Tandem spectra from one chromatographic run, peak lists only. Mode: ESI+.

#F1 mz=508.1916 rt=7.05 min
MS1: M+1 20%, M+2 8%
173.0974 100
156.0706 31
361.1300 17
344.0965 14
233.0714 13
308.1031 8
508.1865 8
179.0535 6
433.1567 6
84.0456 5

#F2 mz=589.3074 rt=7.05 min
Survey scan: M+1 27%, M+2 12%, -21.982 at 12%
589.3085 100
427.0013 45
314.1441 10
276.1630 7
147.1153 4
173.0993 4
286.1565 4
72.0819 3
249.0524 3
258.1609 3

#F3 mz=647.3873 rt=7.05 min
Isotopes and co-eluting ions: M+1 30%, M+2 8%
444.3042 100
589.3051 60
329.2213 46
129.1059 35
427.0100 25
126.0582 13
201.1254 13
204.1020 13
244.1750 13
346.0361 13

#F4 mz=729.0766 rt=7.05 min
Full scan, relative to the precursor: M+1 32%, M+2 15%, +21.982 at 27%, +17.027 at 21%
647.4024 100
405.0346 60
97.0339 40
160.8523 40
204.0920 40
444.3131 40
61.0353 20
86.0975 20
167.0059 20
213.0257 20

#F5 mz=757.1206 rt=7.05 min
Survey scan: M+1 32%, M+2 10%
757.1134 100
604.0388 33
348.0783 26
622.0525 20
250.1025 14
136.0637 10
508.0313 10
232.0919 8
410.0392 6
524.0734 6

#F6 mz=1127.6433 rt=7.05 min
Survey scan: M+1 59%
1127.6459 100
757.1172 6
348.0835 3
604.0457 3
232.0898 2
508.0281 2
1124.1658 2
49.9349 1
107.9177 1
130.9392 1

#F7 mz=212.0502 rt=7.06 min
44.0514 100
123.9855 64
114.0721 36
123.0016 36
90.0594 29
45.0353 15
79.9909 15
87.0586 15
43.0341 7
49.9777 7

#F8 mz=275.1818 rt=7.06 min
84.0817 100
129.1059 83
130.0915 49
83.0616 47
147.1204 30
101.0732 15
128.0876 15
239.1632 15
257.1706 15
258.1519 15

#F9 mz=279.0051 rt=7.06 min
149.0272 100
57.0702 17
201.0497 12
84.0804 6
145.9619 4
177.9513 2
208.0664 2

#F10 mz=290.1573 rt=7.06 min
149.0289 100
175.1243 86
72.0819 64
60.0577 51
70.0655 39
116.0726 39
170.0362 39
171.1007 39
279.1088 39
71.0512 26

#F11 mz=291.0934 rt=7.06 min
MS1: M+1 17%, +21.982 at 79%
88.0409 100
134.0483 28
130.0530 14
74.0242 8
70.0325 6
84.0817 6
112.0413 6
116.0408 6
124.0857 4
158.0467 4

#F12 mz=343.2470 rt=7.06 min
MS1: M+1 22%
72.0819 100
97.0325 12
98.0332 7
175.1243 5
70.0690 3
343.2445 2

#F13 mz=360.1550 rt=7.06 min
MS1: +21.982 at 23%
70.0655 100
72.0843 32
127.0415 32
185.0988 32
245.1180 32
109.0301 24
116.0756 24
231.1102 24
81.0350 16
84.0456 16

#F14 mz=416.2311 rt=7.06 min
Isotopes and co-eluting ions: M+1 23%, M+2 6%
301.2005 100
204.1422 37
185.0969 14
70.0690 9
84.0830 9
129.1043 9
130.0883 7
147.1119 7
213.0975 7
155.0872 6

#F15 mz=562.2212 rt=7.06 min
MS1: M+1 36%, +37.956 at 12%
204.0900 100
126.0598 66
133.0641 50
186.0829 50
301.2103 50
442.1798 50
227.0729 33
359.1378 33
416.2407 33
466.0041 33

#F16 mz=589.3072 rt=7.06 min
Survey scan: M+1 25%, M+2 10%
589.3051 100
427.0071 29
314.1466 9
375.2409 9
276.1653 7
138.0562 5
296.9691 5
443.1881 5
460.0859 5
509.0898 5

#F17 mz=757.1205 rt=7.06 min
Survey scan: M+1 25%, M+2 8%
757.1212 100
604.0526 34
348.0757 28
410.0392 16
622.0595 16
508.0218 14
589.3085 14
136.0637 11
250.1025 11
232.0898 10

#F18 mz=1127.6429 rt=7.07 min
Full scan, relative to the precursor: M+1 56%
1127.6554 100
757.1212 9
508.0218 4
348.0757 3
604.0560 3
410.0335 2
622.0630 2
1124.1233 2
136.0719 1
154.9542 1

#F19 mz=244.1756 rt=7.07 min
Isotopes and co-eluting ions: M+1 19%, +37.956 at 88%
84.0856 100
70.0702 47
41.0073 19
60.0479 19
116.0756 19
127.0891 19
129.1140 19
155.0750 19
71.0595 9
81.0742 9

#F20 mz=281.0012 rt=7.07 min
147.9569 100
150.0291 60
263.1913 60
60.0468 40
122.0714 40
136.0686 40
151.0413 40
175.9622 40
179.9460 40
191.0173 40

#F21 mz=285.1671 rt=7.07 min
136.0916 100
110.0775 80
127.0590 60
153.1228 60
70.0655 40
125.0787 40
126.0614 40
139.0653 40
194.0515 40
58.0286 20

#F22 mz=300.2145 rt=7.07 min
300.2136 100
45.0382 67
46.0644 67
70.0678 67
71.0844 67
112.0875 67
255.1642 67
88.0897 33
93.0716 33
104.1022 33

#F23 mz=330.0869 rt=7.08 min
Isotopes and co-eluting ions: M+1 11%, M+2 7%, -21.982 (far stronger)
285.0616 100
313.0591 83
330.0915 64
201.0377 57
312.0702 37
152.0378 34
255.0542 27
70.0714 14
81.0325 14
98.9901 14

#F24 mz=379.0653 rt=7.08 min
136.0654 100
330.0838 60
285.0593 40
312.0677 40
101.0252 20
142.0326 20
148.0356 20
156.0688 20
164.0461 20
178.0976 20

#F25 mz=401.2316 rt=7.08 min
401.2281 100
272.1815 42
70.0690 32
254.1707 32
384.2014 32
245.1290 25
112.0919 19
157.1152 19
255.1530 19
383.2187 19

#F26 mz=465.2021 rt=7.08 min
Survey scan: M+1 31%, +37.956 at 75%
262.1186 100
126.0614 80
245.0828 60
401.2422 60
84.0469 40
118.0875 40
226.0977 40
228.0630 40
230.0773 40
254.1662 40

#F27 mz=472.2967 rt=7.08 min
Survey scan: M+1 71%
472.2900 100
169.1394 56
197.1353 56
70.0666 37
97.0284 37
183.1613 37
258.1497 37
274.1140 37
276.1653 37
308.1105 37

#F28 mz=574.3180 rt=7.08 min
574.3223 100
274.1023 23
292.1260 15
472.2564 15
556.1996 15
103.0310 8
129.1012 8
148.0663 8
165.0610 8
288.9281 8

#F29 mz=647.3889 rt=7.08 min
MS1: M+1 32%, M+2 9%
647.3882 100
444.3072 46
129.1060 19
329.2341 9
346.0362 7
574.3290 7
201.1274 5
244.1838 5
324.0602 5
532.3096 5

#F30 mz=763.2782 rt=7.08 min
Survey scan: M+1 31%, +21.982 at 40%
647.3882 100
763.2706 99
316.1600 25
444.2983 25
70.0714 13
72.0784 13
130.1107 13
149.9620 13
189.8730 13
194.9747 13

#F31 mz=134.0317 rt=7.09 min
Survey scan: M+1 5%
74.0266 100
43.0193 30
70.0313 20
46.0320 11
64.9306 8
88.0474 8
78.0048 5
71.0701 3
75.0263 3
104.0548 3

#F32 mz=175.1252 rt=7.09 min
70.0654 100
60.0554 9
74.0072 7
88.0224 7
101.0251 7
130.1026 7
147.0249 7
71.0535 5
72.0843 5
86.0062 5

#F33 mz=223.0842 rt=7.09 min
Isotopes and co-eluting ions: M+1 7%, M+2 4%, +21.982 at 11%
88.0237 100
134.0319 18
56.0513 3

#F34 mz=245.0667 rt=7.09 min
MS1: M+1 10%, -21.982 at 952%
88.0224 100
134.0303 26
142.0375 18
184.0753 8
70.0666 7
112.0561 7
156.0108 7
84.0855 5
56.0481 3
80.0512 3

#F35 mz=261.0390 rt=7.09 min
84.0842 100
70.0689 67
81.9993 67
85.0302 67
98.9775 67
141.1044 67
142.0375 67
174.0026 67
45.0438 33
61.8858 33

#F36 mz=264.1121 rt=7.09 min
88.0237 100
134.0336 30
114.0390 13
136.0472 13
160.0494 13
59.0652 11
84.0468 11
112.0427 11
129.0643 11
130.0529 11

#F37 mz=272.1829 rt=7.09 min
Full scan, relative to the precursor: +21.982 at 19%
70.0654 100
84.0816 24
175.1279 24
60.0576 14
72.0855 14
75.0287 14
116.0770 14
98.0638 9
112.0903 9
117.0770 9

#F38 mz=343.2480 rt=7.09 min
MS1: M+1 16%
72.0819 100
97.0311 10
175.1223 6
98.0332 6
70.0678 6
84.0816 5
255.1573 4
141.1044 2

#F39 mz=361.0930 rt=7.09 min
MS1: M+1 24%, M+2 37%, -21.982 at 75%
296.0953 100
278.0835 40
251.0723 34
72.0867 28
167.0457 28
136.0652 21
175.1241 21
195.0825 21
223.0753 21
279.0757 21

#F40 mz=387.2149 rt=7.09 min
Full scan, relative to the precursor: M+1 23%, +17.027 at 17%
387.2179 100
272.1813 79
70.0678 41
175.1260 41
254.1705 41
112.0918 33
253.1833 33
328.1637 33
370.1915 33
231.1058 25

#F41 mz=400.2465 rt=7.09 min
70.0678 100
383.2211 76
254.1682 45
157.1116 36
195.1198 36
237.1439 36
255.1617 36
147.0828 27
244.1397 27
251.1102 27

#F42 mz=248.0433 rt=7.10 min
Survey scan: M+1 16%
72.0831 100
136.0669 21
97.0283 19
137.0704 19
98.9872 12
69.0375 8
84.0842 8
85.0327 8
87.0494 8
112.0769 8

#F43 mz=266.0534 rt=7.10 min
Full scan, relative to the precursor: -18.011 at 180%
70.0666 100
136.0702 100
72.0831 75
98.0638 75
59.0609 50
84.0842 50
101.0618 50
108.0462 50
123.0795 50
126.0612 50

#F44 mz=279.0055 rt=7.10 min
149.0288 100
57.0712 15
201.0515 14
84.0842 6
145.9601 6
121.0300 2
130.0545 2
177.9568 2

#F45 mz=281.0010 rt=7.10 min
149.0271 100
147.9602 35
179.9458 26
57.0723 18
72.0843 18
151.0291 18
191.0132 18
193.9711 18
201.0495 18
221.0251 18

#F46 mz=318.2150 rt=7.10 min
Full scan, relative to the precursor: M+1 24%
318.2171 100
84.0829 52
60.0848 26
115.1115 26
130.1010 26
148.0867 26
168.0735 26
190.0975 26
196.0651 26
59.0587 13

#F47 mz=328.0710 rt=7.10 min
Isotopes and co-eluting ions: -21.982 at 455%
70.0654 100
231.1058 100
126.0581 75
84.0455 50
98.9872 50
134.0336 50
199.0201 50
253.0358 50
254.0159 50
254.1458 50

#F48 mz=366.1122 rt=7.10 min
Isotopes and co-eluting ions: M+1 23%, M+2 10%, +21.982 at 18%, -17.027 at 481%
134.0287 100
174.0267 81
219.0488 38
116.0180 30
84.0468 24
202.0311 18
70.0313 12
76.0400 12
88.0224 12
129.1090 12

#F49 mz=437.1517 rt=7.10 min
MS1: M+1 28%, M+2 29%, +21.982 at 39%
179.0590 100
233.0690 100
308.1028 80
76.0229 60
291.0746 60
129.1058 40
130.0545 40
170.0379 40
240.1443 40
245.0716 40

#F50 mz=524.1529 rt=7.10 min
223.0816 100
134.0287 35
136.0652 24
428.0674 12
97.0283 9
163.0682 9
145.0616 6
234.1129 6
253.0805 6
325.1259 6

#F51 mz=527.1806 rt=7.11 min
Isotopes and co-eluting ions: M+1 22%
527.1790 100
223.0753 3
212.1096 2
213.0871 2
307.8315 2
365.1147 2
525.5572 2
97.0325 1
112.0531 1
134.0368 1

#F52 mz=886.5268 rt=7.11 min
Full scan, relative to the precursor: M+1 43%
886.5273 100
527.1694 59
755.0377 12
56.9227 6
86.0987 6
116.1331 6
284.0609 6
305.6901 6
373.7340 6
381.1769 6

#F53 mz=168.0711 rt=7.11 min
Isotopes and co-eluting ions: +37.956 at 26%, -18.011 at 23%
95.0658 100
45.0353 50
68.0498 50
126.0614 50
66.0349 25
77.0373 25
94.0722 25
106.0672 25
107.0334 25
123.0703 25

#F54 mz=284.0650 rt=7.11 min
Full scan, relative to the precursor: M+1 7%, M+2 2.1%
126.0582 100
108.0463 35
206.0260 25
98.0597 24
168.0701 18
84.0482 17
109.0302 16
81.0338 15
138.0612 13
150.0619 7

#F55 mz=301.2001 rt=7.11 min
84.0817 100
70.0678 76
173.0956 45
88.0264 30
98.0639 30
116.0726 30
126.0614 30
138.0579 30
206.0281 30
50.9230 15

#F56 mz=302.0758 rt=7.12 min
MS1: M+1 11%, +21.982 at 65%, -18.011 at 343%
126.0582 100
206.0281 50
168.0683 44
108.0448 32
138.0579 21
84.0443 19
150.0584 19
98.0625 17
109.0316 12
80.0525 11

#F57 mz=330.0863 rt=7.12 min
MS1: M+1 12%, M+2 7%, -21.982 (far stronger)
285.0569 100
201.0378 76
126.0582 55
330.0813 55
206.0321 47
313.0566 47
152.0326 38
168.0719 38
84.0443 28
98.9859 28

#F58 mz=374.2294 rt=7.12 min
374.2318 100
197.1058 51
70.0667 45
287.1465 45
181.1035 36
209.0995 36
115.0890 27
130.0531 27
140.0914 27
155.0855 27

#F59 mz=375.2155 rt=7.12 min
175.1206 100
70.0667 75
155.0942 75
74.9935 50
173.0993 50
197.1077 50
227.0370 50
269.1365 50
273.1539 50
287.1488 50

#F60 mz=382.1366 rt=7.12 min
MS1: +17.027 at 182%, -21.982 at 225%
267.1023 100
104.1094 15
110.0731 15
170.0472 15
175.1299 15
182.0959 15
233.0586 15
253.0942 15
279.9948 15
53.9028 7

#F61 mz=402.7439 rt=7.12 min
129.1108 100
184.1174 100
72.0867 67
84.0456 67
97.0381 67
191.0717 67
212.1037 67
258.1475 67
276.1678 67
70.0596 33

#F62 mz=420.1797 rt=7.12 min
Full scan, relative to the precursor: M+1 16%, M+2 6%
104.1122 100
258.1158 88
97.0298 19
125.0064 15
420.1754 15
60.0816 8
86.0962 8
129.1108 4
136.0670 4
141.0745 4

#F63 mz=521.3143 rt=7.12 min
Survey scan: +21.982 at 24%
521.3136 100
129.1060 59
258.1226 59
104.1079 35
123.0562 23
315.2187 23
358.8157 23
380.2505 23
388.2754 23
416.2695 23

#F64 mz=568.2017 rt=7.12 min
421.1064 100
177.0395 93
568.2090 75
231.0526 38
550.1508 36
475.1164 27
243.0520 22
306.0862 20
211.0775 11
346.0650 11

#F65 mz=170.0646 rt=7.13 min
72.0831 100
124.0904 27
83.0628 13
96.0728 12
70.0666 7
42.0360 5
109.0785 4
44.0514 4
97.0796 3
56.0524 3

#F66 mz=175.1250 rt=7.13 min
70.0666 100
72.0831 28
60.0576 17
124.0872 8
147.0267 8
42.0351 7
83.0641 7
101.0209 7
56.0524 5
88.0238 5

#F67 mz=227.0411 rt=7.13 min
56.0513 100
70.0690 100
110.0804 100
122.0729 100
60.0555 50
71.0642 50
72.0831 50
82.0553 50
83.0616 50
84.0546 50

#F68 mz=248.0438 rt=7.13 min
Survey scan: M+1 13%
72.0831 100
97.0297 20
137.0688 17
70.0666 8
136.0686 6
98.9859 5
150.0635 5
42.0360 3
44.0514 3
56.0534 3

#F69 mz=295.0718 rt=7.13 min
72.0795 100
214.0298 100
70.0666 67
86.9957 67
114.0060 67
116.0196 67
128.0144 67
140.0165 67
144.0175 67
146.0349 67

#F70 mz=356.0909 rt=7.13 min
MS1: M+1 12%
76.0401 100
84.0469 69
181.0334 58
130.0546 53
227.0390 43
124.0090 37
190.0240 22
218.0205 20
281.0538 16
293.0562 13

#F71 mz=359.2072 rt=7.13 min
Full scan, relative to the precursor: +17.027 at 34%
70.0678 100
244.1749 97
129.1059 50
147.1187 50
130.0530 38
181.0334 38
226.1632 38
76.0438 25
84.0855 25
116.0710 25

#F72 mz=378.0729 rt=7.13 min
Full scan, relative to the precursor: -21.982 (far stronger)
145.9924 100
221.0607 81
249.0257 81
98.0262 65
179.1155 49
244.1705 49
112.0517 32
135.0868 32
156.0846 32
185.0988 32

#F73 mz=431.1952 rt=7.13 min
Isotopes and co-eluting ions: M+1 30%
70.0678 100
155.0871 36
284.1345 36
187.0773 27
112.0532 18
148.0731 18
159.0801 18
170.0618 18
173.0992 18
256.1416 18

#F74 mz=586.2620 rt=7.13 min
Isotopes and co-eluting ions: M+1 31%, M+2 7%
180.0949 100
151.0671 2
230.8901 2
431.2604 2
568.3159 2

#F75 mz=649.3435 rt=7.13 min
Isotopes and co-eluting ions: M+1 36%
649.3418 100
180.0911 43
348.0887 15
84.0430 5
97.0311 5
130.0514 5
136.0719 5
176.1915 5
271.3195 5
324.0474 5

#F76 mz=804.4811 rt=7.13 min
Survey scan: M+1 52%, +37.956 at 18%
804.4791 100
649.3418 28
582.1385 11
741.4066 11
786.4603 11
787.4577 11
88.0277 6
116.0771 6
120.0703 6
228.0099 6

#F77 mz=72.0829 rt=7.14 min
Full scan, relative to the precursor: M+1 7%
42.0351 100
57.0596 100
51.4680 50
56.0513 50
68.3608 50
69.7295 50
72.0868 50
41.0262 43
43.9424 43
44.0505 43

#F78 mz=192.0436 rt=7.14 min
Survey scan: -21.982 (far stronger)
72.0832 100
58.9962 39
82.0312 21
84.0482 15
100.0248 15
42.0360 12
70.0667 9
88.0423 9
56.0534 6
85.0290 6

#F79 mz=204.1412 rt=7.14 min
84.0817 100
96.0453 27
98.0639 17
126.0551 13
85.0303 10
138.0579 10
60.0479 8
97.0326 8
109.0317 8
127.0400 8

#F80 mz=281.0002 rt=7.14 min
70.0655 100
60.0468 50
193.9674 50
56.0503 33
58.0779 33
84.0830 33
99.0573 33
147.9621 33
149.0307 33
151.0344 33

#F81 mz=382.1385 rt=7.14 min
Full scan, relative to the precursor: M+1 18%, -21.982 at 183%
182.0921 100
267.1046 100
304.1763 75
70.0690 50
112.0905 50
123.0594 50
175.1281 50
245.1159 50
287.1537 50
382.1356 50

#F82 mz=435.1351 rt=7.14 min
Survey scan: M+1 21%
179.0555 100
162.0274 40
308.1057 30
233.0672 24
130.0547 18
168.0628 18
284.0708 18
394.0485 18
76.0242 12
126.0614 12

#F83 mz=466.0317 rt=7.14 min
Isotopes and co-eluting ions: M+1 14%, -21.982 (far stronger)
200.9382 100
174.0436 46
216.9885 28
296.9596 23
97.0312 14
198.9827 14
314.9743 14
152.0621 9
170.0656 9
308.0934 9

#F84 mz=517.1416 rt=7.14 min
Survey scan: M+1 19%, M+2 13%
348.0811 100
136.0687 82
170.0674 27
314.1841 12
70.0678 4
72.0832 4
174.0436 4
182.0941 4
200.9422 4
217.1272 4

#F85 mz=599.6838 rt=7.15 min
183.1557 100
348.0890 100
314.1841 75
409.7776 50
599.6914 50
60.0490 25
65.0259 25
69.9409 25
136.0802 25
170.0564 25

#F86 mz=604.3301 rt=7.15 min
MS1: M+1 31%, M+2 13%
604.3258 100
157.1329 3
560.3007 3
586.3104 3
600.3145 3
87.0390 1
98.0054 1
116.0757 1
220.1049 1
223.0777 1

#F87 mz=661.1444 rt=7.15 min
348.0811 100
604.3258 82
123.0609 61
136.0670 37
247.0980 37
343.1223 28
415.0576 28
428.0709 19
521.0923 19
539.1016 19

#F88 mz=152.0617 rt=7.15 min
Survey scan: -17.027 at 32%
107.0770 100
77.0496 25
79.0610 25
82.0490 25
91.0571 25
92.0535 25
106.0730 25
134.0630 25
135.0346 25
41.0451 21

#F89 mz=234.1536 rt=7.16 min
123.0578 100
84.0817 77
111.0484 18
155.0750 16
56.0513 14
101.0605 11
173.0863 9
80.0475 7
83.0514 7
106.0311 7

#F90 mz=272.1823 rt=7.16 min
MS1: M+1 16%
70.0678 100
175.1224 59
116.0741 32
112.0890 23
158.1015 10
60.0566 8
123.0562 8
255.1553 8
72.0808 6
98.0625 6

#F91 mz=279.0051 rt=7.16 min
149.0273 100
57.0702 15
201.0517 12
145.9636 4
98.9845 3
121.0286 3
191.9683 3
81.0338 2
84.0456 2
130.0546 2

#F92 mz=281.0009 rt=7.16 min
70.0655 100
149.0255 55
60.0479 33
147.9569 31
117.0680 25
127.0875 25
155.0855 25
175.1224 25
150.0309 19
151.0361 19

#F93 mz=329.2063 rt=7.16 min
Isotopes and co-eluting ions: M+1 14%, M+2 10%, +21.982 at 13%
70.0678 100
98.9845 56
175.1224 46
127.0891 24
114.1066 17
255.1553 17
155.0820 14
215.1231 14
60.0566 10
158.0962 10

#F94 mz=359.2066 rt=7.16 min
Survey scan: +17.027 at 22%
244.1750 100
70.0667 92
147.1205 80
129.1060 65
84.0856 52
226.1675 39
231.1081 39
101.1128 26
123.0593 26
130.0835 26

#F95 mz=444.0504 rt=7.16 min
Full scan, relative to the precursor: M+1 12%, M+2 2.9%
152.0603 100
97.0312 6
135.0329 3

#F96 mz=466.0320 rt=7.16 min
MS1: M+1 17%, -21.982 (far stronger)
152.0603 100
200.9381 41
174.0454 19
296.9692 15
97.0312 12
216.9946 12
244.1026 12
84.0456 8
126.0582 8
227.0751 8

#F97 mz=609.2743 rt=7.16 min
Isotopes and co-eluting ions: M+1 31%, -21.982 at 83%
609.2831 100
308.1081 13
200.9401 7
204.0981 7
205.0971 7
480.2182 7
87.0626 3
121.9192 3
179.0573 3
187.0850 3

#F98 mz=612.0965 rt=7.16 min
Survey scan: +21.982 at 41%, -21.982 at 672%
466.0285 100
314.9742 81
296.9668 40
174.0417 40
609.2796 30
355.0851 22
357.0874 22
200.9381 17
177.0376 11
223.0839 11

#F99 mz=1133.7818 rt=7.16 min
272.1676 100
470.2490 89
568.3396 80
497.2903 75
488.2650 47
226.1337 35
569.3351 35
699.3907 35
1131.3256 35
1131.4720 35

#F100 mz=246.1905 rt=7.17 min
130.0916 100
84.0843 77
60.0817 31
246.1909 25
187.1216 19
211.1531 19
86.1015 12
87.0836 12
114.0947 12
43.0222 6

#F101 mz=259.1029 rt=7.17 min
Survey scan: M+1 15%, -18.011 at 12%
105.1113 100
104.1094 89
185.0836 43
84.0457 38
87.1020 30
125.0064 30
126.0094 23
60.0817 15
80.0513 15
86.1002 15

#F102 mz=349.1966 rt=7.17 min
137.0689 100
136.0671 75
97.0298 12
262.1574 11
147.0830 8
349.1937 8
84.0482 6
98.0319 5
130.0515 5
170.0326 4

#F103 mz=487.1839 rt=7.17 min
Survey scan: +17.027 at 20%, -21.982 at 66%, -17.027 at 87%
137.0738 100
136.0654 74
416.2381 74
120.0412 37
123.0610 37
129.1060 37
243.1090 37
262.1551 37
326.1991 37
381.2076 37

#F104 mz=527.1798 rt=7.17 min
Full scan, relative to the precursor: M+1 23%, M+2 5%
527.1830 100
145.0567 4
230.1222 4
305.0176 4
525.5322 4
163.0540 2
347.1143 2
365.1125 2
43.9433 1
85.0303 1

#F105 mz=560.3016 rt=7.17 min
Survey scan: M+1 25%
560.3040 100
527.1830 2
348.0759 1
542.3042 1
543.2701 1
112.0920 1
157.1083 1
175.1244 1
356.2143 1
391.1998 1

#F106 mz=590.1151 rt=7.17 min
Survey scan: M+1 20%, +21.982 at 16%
152.0639 100
444.0438 50
560.2940 20
572.1287 7
317.1530 3

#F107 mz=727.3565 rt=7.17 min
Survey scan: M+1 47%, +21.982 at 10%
727.3579 100
444.0468 15
152.0656 7
426.2178 7
223.0819 6
590.1416 6
269.1597 4
302.1527 4
725.1196 4
70.0667 2

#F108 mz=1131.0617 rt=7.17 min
568.3398 100
272.1700 91
470.2431 80
497.2936 69
488.2621 59
699.3799 30
727.3541 27
489.2532 26
569.3387 25
273.1772 22

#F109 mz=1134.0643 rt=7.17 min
272.1700 100
568.3364 63
1131.7704 56
497.2936 55
1131.6285 47
1134.0646 44
1131.4915 43
470.2401 39
488.2652 38
498.3064 36

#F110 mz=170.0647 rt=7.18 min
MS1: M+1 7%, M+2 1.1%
72.0832 100
124.0904 8
70.0690 7
44.0514 3
56.0524 3
96.0701 3
83.0629 3

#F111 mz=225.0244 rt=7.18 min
90.0194 100
72.0832 82
96.0838 44
70.0667 20
136.0359 14
88.0238 13
98.9845 11
124.0920 11
134.0288 7
139.1316 7

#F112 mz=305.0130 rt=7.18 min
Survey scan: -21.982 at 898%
142.9486 100
70.0667 28
72.0808 28
84.0482 28
88.0409 28
95.0617 28
124.9404 28
136.0310 28
150.0636 28
242.1020 28

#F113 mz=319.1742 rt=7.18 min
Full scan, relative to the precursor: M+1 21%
126.0566 100
168.0683 81
206.0301 45
84.0817 42
129.1076 29
150.0584 22
138.0562 20
204.1463 18
130.0883 16
248.0443 16

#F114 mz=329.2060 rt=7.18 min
98.9859 100
175.1206 85
329.2061 63
127.0923 30
70.0667 28
115.0875 20
255.1553 20
116.0726 15
126.0551 15
155.0907 15

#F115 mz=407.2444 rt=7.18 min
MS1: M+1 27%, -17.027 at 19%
213.1304 100
310.1813 89
70.0667 32
195.1200 32
98.0625 24
116.0741 24
407.2410 24
126.0614 16
130.0482 16
167.1276 16

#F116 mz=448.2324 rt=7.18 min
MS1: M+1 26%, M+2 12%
448.2291 100
404.2007 28
129.1044 17
69.0341 11
112.0503 11
147.0779 11
213.1365 11
214.1266 11
241.1343 11
330.1477 11

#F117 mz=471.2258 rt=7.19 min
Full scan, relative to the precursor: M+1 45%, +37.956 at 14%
227.1090 100
225.0930 81
471.2278 81
387.1160 69
208.0664 58
356.1638 58
199.1135 47
238.0800 47
72.0844 35
162.0846 35

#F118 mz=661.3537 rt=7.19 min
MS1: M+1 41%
661.3477 100
123.0578 18
348.0810 10
539.0950 7
136.0638 4
247.1001 4
415.0546 4
428.0533 4
70.0655 2
72.0879 2

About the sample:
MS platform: ABI Sciex 6600 TripleTOF
Study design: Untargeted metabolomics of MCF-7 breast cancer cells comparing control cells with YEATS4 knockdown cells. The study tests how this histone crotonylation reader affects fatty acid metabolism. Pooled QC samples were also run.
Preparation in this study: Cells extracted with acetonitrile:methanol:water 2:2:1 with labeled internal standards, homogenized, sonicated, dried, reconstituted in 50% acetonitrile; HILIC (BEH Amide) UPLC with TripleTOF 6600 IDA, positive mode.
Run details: run type: pooled QC; material: Breast cancer cells; sample source: MCF-7 cell; treatment: quality control
Data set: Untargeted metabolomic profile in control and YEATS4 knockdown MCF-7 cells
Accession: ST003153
